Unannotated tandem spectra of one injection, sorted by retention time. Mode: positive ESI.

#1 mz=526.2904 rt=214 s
strong (>30%): 526.291 203.102
medium (5-30%): 185.166 223.105 213.121 213.161 425.170 284.166 169.138 213.086 120.078 507.267 186.126 326.246 245.112 472.249 412.182 164.078 136.074 229.156 226.129 356.115 145.063 212.067 222.127 181.094 208.109 211.087

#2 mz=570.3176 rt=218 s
strong (>30%): 570.317 213.124
medium (5-30%): 245.109 214.125 215.138 229.151 116.070 217.100 568.298 568.336 358.185 187.106 183.142 246.099 129.052 213.087 146.062 129.104 568.235 225.127
weak (<5%): 211.147 231.099 136.079 130.092 403.210

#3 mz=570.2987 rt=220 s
strong (>30%): 213.122
medium (5-30%): 214.126 245.100 570.296 539.163 116.071 238.116 132.099 136.072 229.145 358.179 486.244 215.139 146.063 257.104 197.131 170.062 239.136 365.219 552.156 140.073

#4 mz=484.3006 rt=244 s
strong (>30%): 484.301
medium (5-30%): 156.077 438.293 110.072 120.081 482.291 481.261 247.115 371.222 133.084 236.110 180.104 393.202 303.169 166.088 302.096 337.265 171.117 437.234 211.134 349.197 421.286 229.154 112.085 277.091 177.109 279.157
weak (<5%): 116.070 439.281 188.070 286.144

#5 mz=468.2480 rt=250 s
strong (>30%): 468.252 110.072 344.173 156.077 285.159
medium (5-30%): 466.288 345.178 343.165 120.082 229.152 225.138 286.161 180.102 161.131 310.132 355.162 177.100 130.084 435.200 164.075 271.142 227.145 384.233

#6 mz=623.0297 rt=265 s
strong (>30%): 623.030 272.175 540.006 229.155 455.992 328.220 413.974 415.972 183.155 301.155 302.160 333.948 372.254 125.988 331.953 621.326
medium (5-30%): 393.972 287.947 465.219 371.259 477.986 558.015 558.299 389.186 274.930

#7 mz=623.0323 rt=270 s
strong (>30%): 540.003 623.028 455.980 393.966 477.989 558.015 475.996 331.948
medium (5-30%): 431.295 415.974 125.993 343.157 457.992 559.018 336.949 494.006 621.341 351.953 290.925 330.169 337.270 291.936 344.175 395.968 319.168 148.073

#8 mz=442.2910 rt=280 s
strong (>30%): 184.133 442.290
medium (5-30%): 185.136 325.212 371.258 389.270 213.161 269.223
weak (<5%): 128.076 297.215 182.156 343.161 186.140 390.279 130.083 212.166 231.137 173.132 159.114 409.283 351.185

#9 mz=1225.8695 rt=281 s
strong (>30%): 373.275 355.263 817.582
medium (5-30%): 374.277 818.586 356.267 799.571 391.285 800.575
weak (<5%): 819.586 392.288 375.282 337.251

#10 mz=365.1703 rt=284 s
strong (>30%): 365.170
weak (<5%): 346.188 290.133 145.121

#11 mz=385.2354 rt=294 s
strong (>30%): 365.316
medium (5-30%): 366.317 348.287 367.321 383.327
weak (<5%): 349.292 95.084 109.101 98.059 350.296 110.098

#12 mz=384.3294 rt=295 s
strong (>30%): 365.316 366.318
medium (5-30%): 348.288 119.087 349.296
weak (<5%): 135.117 369.239 133.097 330.284 109.099 367.324 146.113 384.335 121.101 93.070

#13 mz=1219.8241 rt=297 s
strong (>30%): 389.269 407.280 813.551 353.248 814.555 371.258
medium (5-30%): 408.282 390.273 354.251 815.558 372.262 335.238
weak (<5%): 391.276 271.169 409.286 245.154 373.261 355.254 307.243 816.560 272.174 317.228 336.243

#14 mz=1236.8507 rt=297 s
strong (>30%): 407.279 429.262 830.577 389.269
medium (5-30%): 424.306 408.281 835.531 831.582 353.246 371.256 390.272 425.309 813.550 409.284 836.537 430.263 629.385 832.584
weak (<5%): 335.238 354.248 372.262 629.894 814.553 815.554 447.270 426.313 427.243

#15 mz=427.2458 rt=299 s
strong (>30%): 427.246
medium (5-30%): 354.252
weak (<5%): 389.261 408.195 195.119 390.275 109.099 133.066 353.250 225.161 408.284 372.263 371.260 243.139 425.244

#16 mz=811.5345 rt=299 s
strong (>30%): 405.262 407.277 369.242 387.252 351.231
medium (5-30%): 406.265 408.279 353.246 389.276 243.138 388.256 371.259 370.249 354.249 333.217 335.233 352.235 245.156 307.240 291.203 407.339 311.201 323.239 229.159 199.142 390.271 473.323 244.141 325.252 227.139 428.240 427.256
weak (<5%): 403.246 209.129 811.537

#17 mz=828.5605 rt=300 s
strong (>30%): 427.245 422.292 369.242
medium (5-30%): 428.247 405.263 387.254 423.289 351.228 445.252 407.276 353.246 429.256 323.241 370.247 388.260 408.280 243.136 389.270 406.271 371.254 825.478
weak (<5%): 229.158 424.301

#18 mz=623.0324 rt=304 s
strong (>30%): 623.033 540.005 393.972 418.971 558.025 455.989 247.927
medium (5-30%): 415.975 477.987 331.957 333.940 621.399 475.996 413.982 395.965 353.956 450.201 351.958 621.278 478.963

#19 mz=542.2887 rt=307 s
strong (>30%): 162.112
medium (5-30%): 542.288 163.116
weak (<5%): 162.021 339.166 483.216 381.180 103.037 522.360 175.131 239.102 507.265

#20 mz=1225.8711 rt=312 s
strong (>30%): 373.275 355.263 817.583
medium (5-30%): 374.275 818.586 356.268 819.589
weak (<5%): 820.596 391.289 375.281 799.581 338.249

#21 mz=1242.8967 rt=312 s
strong (>30%): 373.274 426.321 834.609 355.263 835.613
medium (5-30%): 817.583 431.277 374.277 427.326 391.284 818.583 836.615 356.267 839.559 819.585 799.569
weak (<5%): 432.278 392.291 357.270 375.277 428.329 425.310 800.575 429.258 376.280

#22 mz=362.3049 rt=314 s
strong (>30%): 362.307
medium (5-30%): 360.188 270.242 271.246 119.083 360.249
weak (<5%): 91.053 121.103 135.121

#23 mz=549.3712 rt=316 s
strong (>30%): 549.369 468.297 531.361 531.860
medium (5-30%): 503.326 412.235 469.298 324.181 503.828 532.363 394.237 368.208 413.234 512.343 145.120 456.277 350.201 306.189 438.267 504.328 475.295 544.330 264.180 466.303 540.362 541.354 369.225 176.110 500.306 470.301 475.798 504.842 130.067 402.278 200.112 122.078

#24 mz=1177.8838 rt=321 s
strong (>30%): 357.278
medium (5-30%): 358.281 375.291 220.971 389.162 359.285 785.591 376.295 195.135 767.582 749.580 339.266 750.580 768.584 201.168 261.170
weak (<5%): 786.592 257.230 221.148

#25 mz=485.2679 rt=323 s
strong (>30%): 162.112
medium (5-30%): 485.270 426.197 163.114 324.162 159.114 427.206
weak (<5%): 201.165 187.150 465.303 407.398 145.103 161.795 219.170 454.335 155.104 316.141 407.339

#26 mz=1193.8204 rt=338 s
strong (>30%): 413.267 803.543
medium (5-30%): 414.269 804.545 805.551
weak (<5%): 431.276 415.275

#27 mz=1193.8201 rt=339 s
strong (>30%): 413.266 414.268 803.543
medium (5-30%): 804.549 415.277 805.547 431.275
weak (<5%): 454.300 468.286 748.463

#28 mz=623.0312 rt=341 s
strong (>30%): 623.032 558.012 540.006 477.989 457.980 455.989 353.959 393.971 289.947 331.951 332.943 605.287
medium (5-30%): 351.958 125.996 287.949 415.966 373.969 334.945

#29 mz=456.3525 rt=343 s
strong (>30%): 456.352
medium (5-30%): 189.147 383.263 439.324 145.122 440.333 146.127 165.091 384.269 133.084 187.117 277.206
weak (<5%): 413.252 265.166 177.113

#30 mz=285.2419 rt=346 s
strong (>30%): 270.279
medium (5-30%): 240.268 252.268 109.102
weak (<5%): 274.135 95.085

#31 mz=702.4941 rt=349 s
strong (>30%): 288.290 270.279
medium (5-30%): 289.292 271.282 318.297 702.489 290.293 240.269 252.266
weak (<5%): 415.208 288.174 546.268 119.084 437.197 226.250 272.283 382.162 371.261 282.276

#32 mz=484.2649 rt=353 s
strong (>30%): 299.258
medium (5-30%): 379.225 106.047 380.224 484.269 300.261 466.259 98.985 312.254 168.038 313.264 173.019
weak (<5%): 266.242 156.012 242.041 95.088 260.051 449.252 109.100 186.017 145.101 299.327

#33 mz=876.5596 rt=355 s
strong (>30%): 484.266 299.258
medium (5-30%): 485.272 379.226 312.252 300.262 486.277 155.010 380.223 173.021
weak (<5%): 260.053 106.049 301.262 466.251 357.276 299.305 313.258

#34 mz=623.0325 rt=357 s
strong (>30%): 558.018 623.033 540.005 393.970 455.982 413.980 477.994 475.994 289.943 206.968 331.951 415.968
medium (5-30%): 329.963 351.953 395.964 477.008 517.985

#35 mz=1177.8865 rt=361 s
strong (>30%): 357.281 785.595 358.283 786.596
medium (5-30%): 375.289 787.599 339.269
weak (<5%): 359.284 376.293 340.273

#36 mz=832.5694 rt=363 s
strong (>30%): 440.278 299.258
medium (5-30%): 441.281 300.261 422.266
weak (<5%): 216.063 268.262 423.270 442.283 379.224 155.009

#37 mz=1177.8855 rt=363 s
strong (>30%): 357.279 785.591
medium (5-30%): 358.282 786.597 339.269 375.290 787.594
weak (<5%): 359.284 376.290

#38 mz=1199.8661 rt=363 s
strong (>30%): 415.282 807.575
medium (5-30%): 416.284 808.578 433.291
weak (<5%): 434.294 809.581 417.287

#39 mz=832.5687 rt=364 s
strong (>30%): 440.276 299.258
medium (5-30%): 441.280 300.261 269.261 422.267 437.199 268.262 443.280
weak (<5%): 357.279 401.336 155.010 442.186 216.063 439.172 442.279 358.282 184.077 186.066

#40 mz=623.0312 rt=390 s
strong (>30%): 324.286 539.999 155.010 623.034 413.982
medium (5-30%): 541.006 469.288 211.035 289.942 415.967 393.974 455.986 558.011 325.292 475.991 331.956 309.949 136.933

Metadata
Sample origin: Homo sapiens
Acquired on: maXis
Study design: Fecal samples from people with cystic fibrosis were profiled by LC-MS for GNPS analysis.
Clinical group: cystic fibrosis
Material: feces
Study: CF Fecal study
Accession: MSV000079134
